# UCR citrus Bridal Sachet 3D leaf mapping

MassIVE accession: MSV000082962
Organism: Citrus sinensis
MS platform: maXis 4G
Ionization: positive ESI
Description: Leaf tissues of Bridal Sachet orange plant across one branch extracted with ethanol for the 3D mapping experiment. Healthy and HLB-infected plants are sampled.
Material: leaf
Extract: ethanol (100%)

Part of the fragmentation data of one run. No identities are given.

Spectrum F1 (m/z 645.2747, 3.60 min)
140.070 189
145.044 125
167.071 128
198.093 181
204.065 195
243.114 165
285.124 288
303.134 264
643.289 168
645.272 999

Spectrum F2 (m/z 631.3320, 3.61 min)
245.067 147
289.051 182
354.654 111
363.260 182
376.675 175
377.174 141
381.259 143
585.302 143
629.312 739
631.329 999

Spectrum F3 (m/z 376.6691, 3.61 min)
142.024 48
199.091 47
283.063 36
292.133 56
325.141 36
331.656 40
354.656 224
355.156 131
375.067 40
376.670 999

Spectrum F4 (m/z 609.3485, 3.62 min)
121.099 557
135.115 397
159.027 484
181.118 415
207.067 529
289.249 456
307.266 999
325.274 370
326.286 557
607.414 415

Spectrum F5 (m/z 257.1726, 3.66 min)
145.104 102
158.990 54
194.051 48
212.127 99
214.830 34
255.307 45
257.172 999

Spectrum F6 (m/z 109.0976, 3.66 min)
81.066 164
86.999 135
107.085 108
109.098 999

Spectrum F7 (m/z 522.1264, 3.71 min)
123.117 138
203.057 67
231.056 105
259.045 104
274.069 999
274.108 56
275.075 194
328.168 55
507.491 59
522.122 642

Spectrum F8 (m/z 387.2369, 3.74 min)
177.054 20
193.087 15
273.088 19
275.124 16
293.219 23
309.084 14
329.195 15
351.124 21
385.223 16
387.237 999

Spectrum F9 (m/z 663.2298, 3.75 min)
93.065 159
121.098 174
149.094 999
177.054 135
271.103 131
291.139 152
311.149 131
353.082 131
361.090 124
399.269 131

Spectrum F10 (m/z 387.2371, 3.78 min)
161.062 32
183.035 30
269.136 40
331.079 35
368.074 38
369.110 42
377.076 45
380.655 32
385.224 31
387.235 999

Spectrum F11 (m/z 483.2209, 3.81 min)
116.984 49
145.048 121
147.032 44
158.102 50
163.036 49
219.180 46
235.131 111
281.137 58
421.804 46
483.222 999

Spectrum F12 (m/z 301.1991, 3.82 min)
93.062 71
115.051 58
121.103 54
176.998 52
179.026 56
213.012 47
234.163 118
259.903 45
281.165 47
301.200 999

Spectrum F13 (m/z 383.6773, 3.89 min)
277.114 37
313.135 51
335.162 44
360.673 62
368.667 80
369.681 78
370.183 51
374.671 215
375.176 107
383.677 999

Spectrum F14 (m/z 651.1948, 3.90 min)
145.024 120
148.074 115
284.073 118
330.077 131
345.100 999
346.099 222
347.080 165
383.673 238
444.221 112
651.200 751

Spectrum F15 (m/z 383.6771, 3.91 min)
130.059 19
298.141 19
313.137 16
354.674 29
361.169 30
368.671 83
369.171 23
369.679 38
374.676 162
383.677 999

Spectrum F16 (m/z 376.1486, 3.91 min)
86.094 53
115.050 51
130.061 271
223.085 44
286.105 42
290.150 40
312.122 66
333.652 31
364.144 31
376.149 999

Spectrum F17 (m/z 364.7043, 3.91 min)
86.093 999
136.072 190
165.098 140
183.030 149
210.152 182
242.122 223
293.196 145
311.172 149
339.170 149
350.206 149

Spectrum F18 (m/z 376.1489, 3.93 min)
130.062 153
201.955 24
207.040 23
224.070 24
269.115 24
271.125 25
312.135 24
366.678 26
374.158 25
376.148 999

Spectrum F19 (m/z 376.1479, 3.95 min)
130.060 230
228.065 48
301.100 62
303.115 66
312.125 100
341.128 69
346.064 48
359.138 48
374.150 88
376.150 999

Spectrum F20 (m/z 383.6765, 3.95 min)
107.043 101
118.079 105
130.067 196
239.115 168
274.065 147
298.132 227
321.174 98
368.662 136
374.671 227
383.679 999

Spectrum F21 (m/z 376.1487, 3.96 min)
92.021 64
130.060 171
179.074 55
227.026 60
272.050 60
277.076 62
326.094 64
331.074 64
332.097 73
376.147 999

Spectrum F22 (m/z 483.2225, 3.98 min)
131.085 109
143.083 75
147.117 91
161.065 75
193.077 75
394.083 75
408.123 83
481.146 78
481.196 125
483.221 999

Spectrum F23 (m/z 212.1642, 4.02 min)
100.072 121
107.078 79
135.093 62
135.113 65
136.136 103
153.123 72
163.079 103
177.126 114
195.134 72
212.167 999

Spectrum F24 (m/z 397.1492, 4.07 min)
115.069 104
117.092 104
131.074 76
215.022 79
224.096 101
303.335 82
307.153 79
325.125 195
344.663 73
397.148 999

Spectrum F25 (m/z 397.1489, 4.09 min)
105.066 46
237.189 49
244.099 66
266.126 74
315.145 51
325.126 197
326.128 96
340.145 49
350.096 59
397.149 999

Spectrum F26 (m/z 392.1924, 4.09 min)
91.051 118
99.041 999
130.055 118
171.060 625
301.132 138
347.066 153
351.079 280
358.115 148
361.661 133
389.190 207

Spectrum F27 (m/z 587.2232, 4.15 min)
159.115 999
177.128 534
239.257 151
272.127 133
339.171 216
371.150 220
381.100 144
383.120 151
389.157 170
390.175 191

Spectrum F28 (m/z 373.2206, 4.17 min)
93.066 119
173.055 100
213.073 78
244.106 86
252.089 105
284.130 89
317.062 108
325.121 173
362.083 89
373.219 999

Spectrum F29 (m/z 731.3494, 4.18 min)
128.035 100
145.047 97
269.178 197
273.090 97
391.653 110
407.209 94
465.922 103
576.593 103
589.174 94
731.346 999

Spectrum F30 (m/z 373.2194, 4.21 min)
112.989 43
212.106 44
237.097 41
244.096 52
325.126 197
333.129 58
345.142 37
365.167 38
371.238 65
373.220 999

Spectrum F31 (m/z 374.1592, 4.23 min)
85.024 124
183.041 98
191.067 209
211.058 338
252.095 138
293.127 293
318.110 366
325.125 999
333.122 276
374.158 233

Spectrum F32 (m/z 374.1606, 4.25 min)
191.070 585
211.061 999
214.048 178
244.084 188
287.117 171
293.130 212
325.120 480
351.159 174
365.151 212
374.161 365

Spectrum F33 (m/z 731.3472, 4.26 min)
185.088 55
207.064 50
234.075 37
269.097 34
269.170 51
345.109 34
365.102 39
569.294 145
633.260 39
731.346 999

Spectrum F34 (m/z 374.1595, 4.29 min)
180.064 228
191.064 177
196.037 166
211.058 427
237.089 402
293.050 163
293.136 369
325.123 999
333.121 427
374.159 876

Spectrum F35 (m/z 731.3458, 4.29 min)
221.079 33
269.179 33
421.121 21
471.217 25
569.301 78
571.315 20
728.333 28
728.844 22
729.349 37
731.347 999

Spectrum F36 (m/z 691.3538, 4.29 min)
159.112 81
177.127 111
269.174 999
270.184 109
349.241 208
350.238 70
413.214 214
431.218 76
511.298 141
512.297 73

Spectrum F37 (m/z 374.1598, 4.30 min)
149.010 73
244.096 382
252.094 105
285.099 98
293.132 87
325.124 999
326.122 176
333.113 199
365.164 64
374.162 364

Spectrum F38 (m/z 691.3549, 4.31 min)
149.129 105
195.140 109
244.102 91
269.176 999
270.181 216
275.203 135
349.238 97
385.277 103
413.217 174
511.297 160

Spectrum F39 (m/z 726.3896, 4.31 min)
121.079 240
149.090 251
255.164 331
269.174 999
270.182 337
349.239 485
367.241 251
381.225 411
399.244 280
512.290 240

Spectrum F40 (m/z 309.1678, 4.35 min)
145.970 75
165.086 89
170.088 89
184.111 78
201.008 107
206.144 82
226.041 75
239.050 118
271.170 61
309.165 999

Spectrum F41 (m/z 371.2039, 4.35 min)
155.027 80
210.082 84
219.011 87
280.147 141
282.016 87
317.063 77
325.126 151
333.121 101
338.323 87
371.209 999

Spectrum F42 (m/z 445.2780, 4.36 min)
93.065 21
117.090 21
159.115 24
167.007 27
346.068 30
374.393 23
395.680 25
434.238 25
443.267 23
445.280 999

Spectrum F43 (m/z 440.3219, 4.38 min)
115.069 358
117.086 434
175.130 999
181.038 152
200.061 198
233.185 202
248.055 152
273.145 156
397.095 219
440.322 565

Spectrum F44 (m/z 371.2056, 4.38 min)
93.065 50
131.036 57
145.024 104
149.087 49
271.061 96
286.084 62
318.113 74
360.073 99
369.229 101
371.206 999

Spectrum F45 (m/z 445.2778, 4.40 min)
177.009 13
219.023 16
224.138 16
261.014 14
277.061 17
329.194 18
389.117 27
425.325 19
442.213 17
445.279 999

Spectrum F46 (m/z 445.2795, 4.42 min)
147.104 27
159.080 24
175.133 39
246.142 40
343.972 26
374.682 46
395.950 24
399.279 25
443.260 29
445.280 999

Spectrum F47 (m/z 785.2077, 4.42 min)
183.073 46
381.056 268
382.054 52
396.083 325
397.093 222
411.105 999
412.114 197
498.277 56
783.389 59
783.483 55

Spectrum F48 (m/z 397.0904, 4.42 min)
182.057 72
212.110 69
247.092 109
249.108 79
328.170 64
351.153 64
381.184 89
381.287 79
382.078 79
397.094 999

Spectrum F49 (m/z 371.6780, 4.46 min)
307.154 54
315.092 45
327.651 99
335.666 56
340.661 122
349.664 103
350.166 53
360.095 56
362.675 80
371.678 999

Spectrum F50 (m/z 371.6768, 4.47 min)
326.657 69
327.650 140
335.665 53
340.656 132
341.162 65
343.082 241
349.662 111
350.164 58
362.669 63
371.676 999

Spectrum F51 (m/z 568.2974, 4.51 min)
99.040 999
100.046 89
181.050 69
231.120 148
243.154 55
303.147 140
347.165 276
387.861 64
551.273 151
568.297 663

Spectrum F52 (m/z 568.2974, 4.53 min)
99.039 999
175.135 99
177.113 99
215.096 136
231.123 150
243.159 114
347.168 196
384.176 105
551.271 227
568.300 647

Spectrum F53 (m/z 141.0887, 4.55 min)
81.063 390
97.986 33
109.062 714
110.064 64
113.032 39
122.032 48
123.113 26
127.073 39
141.088 999

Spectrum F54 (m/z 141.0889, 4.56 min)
81.005 43
81.065 844
81.107 41
85.058 65
109.060 560
113.960 55
127.071 109
141.090 999

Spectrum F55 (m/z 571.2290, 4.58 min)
115.051 35
117.067 107
147.053 50
159.116 310
160.116 40
177.124 66
323.176 248
324.179 51
569.300 45
571.231 999

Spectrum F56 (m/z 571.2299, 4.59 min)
117.066 55
147.054 22
159.115 232
160.118 36
177.126 37
305.169 36
323.176 220
324.177 52
569.297 188
571.229 999

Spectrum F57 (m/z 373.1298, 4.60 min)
147.023 63
299.054 127
315.084 76
317.068 145
327.052 55
342.076 150
343.078 440
344.081 106
360.083 151
373.133 999

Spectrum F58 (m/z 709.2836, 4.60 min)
127.040 154
273.178 157
285.170 999
291.195 301
321.168 567
322.167 141
365.233 661
381.064 226
411.111 668
527.278 311

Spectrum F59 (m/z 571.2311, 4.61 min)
105.065 34
115.052 28
117.065 57
159.114 150
177.124 29
323.174 142
324.182 39
569.215 32
569.295 999
571.232 840

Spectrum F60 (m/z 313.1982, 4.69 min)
128.886 33
131.045 143
132.046 31
149.059 35
152.076 48
155.939 37
257.066 35
275.059 41
283.009 35
313.199 999

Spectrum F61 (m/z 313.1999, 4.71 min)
102.089 43
131.046 187
133.095 43
182.122 41
184.133 66
201.084 46
202.101 50
238.873 43
272.146 54
313.201 999

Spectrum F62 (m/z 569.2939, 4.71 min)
111.041 99
267.214 92
389.710 78
432.078 92
457.223 82
471.229 73
480.279 99
504.170 75
567.243 103
569.295 999

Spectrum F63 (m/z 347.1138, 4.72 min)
136.015 60
182.017 187
197.044 714
198.049 48
199.027 64
293.137 64
299.128 58
309.703 52
344.911 50
347.117 999

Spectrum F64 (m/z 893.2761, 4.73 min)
127.037 130
145.046 153
245.111 158
289.093 113
311.170 118
345.059 431
346.071 456
347.078 100
443.132 999
444.139 390

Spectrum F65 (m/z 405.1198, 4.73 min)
292.123 175
327.087 191
342.117 188
347.076 198
373.093 175
375.073 264
376.069 221
403.143 999
403.261 544
405.123 626

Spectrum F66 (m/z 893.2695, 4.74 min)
127.035 449
145.045 160
289.095 264
307.113 218
317.068 206
345.059 959
346.066 999
443.134 710
444.133 295
893.277 132

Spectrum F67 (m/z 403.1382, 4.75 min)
178.060 93
187.042 96
330.077 110
343.108 130
345.102 113
373.093 260
375.073 456
376.071 144
401.250 102
403.139 999

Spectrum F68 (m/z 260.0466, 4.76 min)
187.029 156
195.030 158
209.013 153
223.064 500
224.065 788
225.043 999
226.044 452
227.041 263
252.032 182
260.048 420

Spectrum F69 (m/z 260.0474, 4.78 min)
158.025 197
167.033 129
195.037 249
223.064 712
224.064 709
224.992 132
225.043 999
226.043 490
227.038 319
260.047 197

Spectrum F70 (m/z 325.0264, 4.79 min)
132.959 333
203.011 237
262.996 207
283.047 215
292.104 229
297.020 215
299.011 348
303.043 259
315.040 999
316.045 555

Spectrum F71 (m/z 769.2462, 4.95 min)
345.099 50
365.077 55
380.091 48
395.054 29
395.112 999
396.111 202
397.128 409
398.141 65
422.693 27
466.693 27

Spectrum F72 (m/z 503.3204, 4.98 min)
117.094 26
125.058 26
199.153 29
204.996 23
207.094 33
311.058 26
373.119 24
425.119 24
481.042 28
503.320 999

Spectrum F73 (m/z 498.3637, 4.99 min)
85.020 161
115.074 182
117.088 873
118.091 274
173.119 300
175.132 465
240.122 200
291.217 156
481.335 200
498.371 999

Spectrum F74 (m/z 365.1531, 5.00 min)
259.203 155
277.214 222
278.221 178
284.126 101
293.062 105
311.063 120
321.062 133
357.158 999
357.661 266
365.153 273

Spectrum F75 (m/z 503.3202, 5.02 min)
139.113 30
265.166 29
284.129 30
390.206 33
415.022 27
438.988 30
448.120 29
453.124 35
489.504 26
503.323 999

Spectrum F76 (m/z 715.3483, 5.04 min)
152.079 77
263.161 72
345.132 82
426.143 84
438.091 94
553.296 135
645.090 82
712.849 77
713.311 79
715.353 999

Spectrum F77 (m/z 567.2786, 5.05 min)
332.145 35
355.146 41
385.353 34
432.305 40
435.161 52
439.231 32
509.262 37
539.053 34
565.290 41
567.278 999

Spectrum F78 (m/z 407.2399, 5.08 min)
101.055 92
187.029 95
233.030 92
269.105 109
285.037 105
285.101 102
330.097 105
346.999 92
393.161 119
407.240 999

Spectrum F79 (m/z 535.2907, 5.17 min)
130.048 103
140.064 96
235.144 146
386.179 93
397.116 118
414.176 93
427.127 93
430.234 100
454.027 96
535.293 999

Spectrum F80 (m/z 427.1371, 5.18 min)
160.991 104
233.005 104
248.025 135
263.050 242
314.984 142
316.914 115
332.320 119
361.125 115
425.122 200
427.139 999

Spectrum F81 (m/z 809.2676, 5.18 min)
165.052 65
211.062 132
241.070 65
329.103 60
343.085 125
358.104 72
373.127 999
374.134 188
403.143 103
408.252 53

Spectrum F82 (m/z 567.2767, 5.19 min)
135.042 90
177.053 94
219.148 90
342.090 123
391.065 101
442.751 109
477.209 90
564.370 90
565.291 123
567.280 999

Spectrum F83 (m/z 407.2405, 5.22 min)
115.071 102
122.024 149
228.059 88
267.084 96
268.126 88
374.093 108
390.093 126
391.219 88
405.150 123
407.239 999

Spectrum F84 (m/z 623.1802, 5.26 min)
371.058 54
392.071 106
401.073 573
402.080 80
407.088 78
409.084 189
410.087 52
416.095 313
616.183 55
623.179 999

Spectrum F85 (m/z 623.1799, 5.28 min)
320.034 53
372.049 52
373.094 51
401.072 481
407.088 65
409.084 165
416.095 218
424.111 57
425.123 64
623.179 999

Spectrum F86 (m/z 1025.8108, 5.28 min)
401.073 415
416.095 134
424.109 98
431.118 62
608.153 141
608.655 98
623.179 999
623.682 767
624.184 269
624.681 86

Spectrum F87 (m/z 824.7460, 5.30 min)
395.074 170
396.074 22
410.099 84
425.122 999
426.126 197
427.129 32
466.146 20

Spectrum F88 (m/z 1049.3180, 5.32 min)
335.054 83
350.072 33
365.100 999
366.104 209
367.111 22
707.211 159
708.218 65

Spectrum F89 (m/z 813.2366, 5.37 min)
395.074 234
396.074 57
410.102 236
411.107 197
411.137 82
425.122 999
426.122 314
427.131 126
443.144 42
774.912 50

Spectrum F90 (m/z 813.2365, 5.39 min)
105.047 61
281.176 55
395.069 142
407.237 228
409.250 91
410.102 180
411.101 76
425.121 999
426.123 248
585.661 55

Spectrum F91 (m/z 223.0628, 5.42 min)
121.025 538
134.994 211
191.016 403
193.002 346
203.978 442
209.014 538
223.062 999

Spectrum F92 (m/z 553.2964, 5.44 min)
185.042 64
226.071 36
249.108 42
353.259 39
365.164 40
422.741 40
478.079 43
484.220 81
551.287 519
553.296 999

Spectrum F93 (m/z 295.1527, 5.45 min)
101.057 315
107.081 102
110.032 176
180.003 124
187.020 106
189.108 234
273.051 121
275.218 121
276.212 124
295.152 999

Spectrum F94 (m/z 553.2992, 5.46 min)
165.128 44
296.834 44
322.192 60
335.163 57
430.888 43
434.038 47
519.015 50
520.872 47
551.284 999
553.298 701

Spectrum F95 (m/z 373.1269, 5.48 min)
152.052 105
278.116 114
296.806 100
314.078 181
343.049 100
343.081 133
345.052 138
358.109 124
371.158 157
371.238 999

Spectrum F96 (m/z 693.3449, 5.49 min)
285.170 30
351.253 27
355.158 27
373.142 60
465.211 85
466.219 28
493.304 30
563.000 27
691.518 33
693.347 999

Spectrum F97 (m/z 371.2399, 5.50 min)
153.015 67
208.977 61
229.145 74
265.164 64
315.899 64
329.059 69
343.075 113
346.004 64
357.097 67
371.240 999

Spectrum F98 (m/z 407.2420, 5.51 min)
137.056 49
223.136 52
295.146 54
309.169 77
323.192 84
331.115 73
332.065 47
343.027 59
405.125 143
407.243 999

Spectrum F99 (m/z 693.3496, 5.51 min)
204.091 73
269.175 73
282.200 55
455.131 208
456.135 69
466.216 64
469.208 109
470.222 62
474.291 57
693.346 999

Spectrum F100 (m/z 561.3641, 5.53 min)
259.204 43
269.173 42
334.243 34
455.126 47
487.326 34
505.068 57
506.070 35
535.101 50
559.215 33
561.362 999
